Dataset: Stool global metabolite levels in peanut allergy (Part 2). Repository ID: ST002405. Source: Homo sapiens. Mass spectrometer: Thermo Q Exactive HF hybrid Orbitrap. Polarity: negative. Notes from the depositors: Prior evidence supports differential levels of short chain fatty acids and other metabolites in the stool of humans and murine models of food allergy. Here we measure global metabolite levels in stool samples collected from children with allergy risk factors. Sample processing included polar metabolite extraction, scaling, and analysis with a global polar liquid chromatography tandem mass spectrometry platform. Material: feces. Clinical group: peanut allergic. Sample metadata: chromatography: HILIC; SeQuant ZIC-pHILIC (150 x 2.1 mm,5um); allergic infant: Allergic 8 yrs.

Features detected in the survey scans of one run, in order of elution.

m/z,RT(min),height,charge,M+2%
230.1030,4.25,5.7e4,-,-
154.9980,4.25,5.4e4,-,-
100.8379,4.25,5.0e4,-,-
109.0398,4.25,4.5e4,-,-
89.0082,4.25,4.3e4,-,-
132.0481,4.27,1.0e5,-,-
505.3165,4.27,6.5e4,-,-
194.0452,4.27,6.4e4,-,-
99.0440,4.27,6.2e4,-,-
184.0608,4.27,4.7e4,-,-
271.1188,4.27,4.3e4,-,-
109.0287,4.29,1.2e5,-,-
88.0394,4.29,1.1e5,-,-
199.0760,4.29,9.6e4,-,-
129.0551,4.29,8.5e4,-,-
253.2173,4.29,6.2e4,-,-
124.0396,4.29,5.7e4,-,-
295.0825,4.29,5.2e4,-,-
101.2822,4.29,4.4e4,-,-
77.9425,4.29,4.2e4,-,-
135.0157,4.31,1.0e5,-,-
397.0040,4.31,8.8e4,-,-
255.1598,4.31,7.4e4,-,-
182.0457,4.31,6.4e4,-,-
238.0717,4.31,6.2e4,-,-
306.1345,4.31,5.9e4,-,-
166.9568,4.31,5.6e4,-,-
167.0342,4.31,4.6e4,-,-
459.9999,4.31,4.6e4,-,-
251.0560,4.31,4.6e4,-,-
266.1033,4.31,4.3e4,-,-
223.0973,4.31,4.1e4,-,-
399.1084,4.31,3.9e4,-,-
115.0756,4.33,1.6e5,-,-
96.9689,4.33,1.0e5,-,-
157.0499,4.33,6.5e4,-,-
347.1137,4.33,6.3e4,-,-
127.0503,4.33,6.0e4,-,-
325.0924,4.33,5.5e4,-,-
146.0242,4.33,5.4e4,-,-
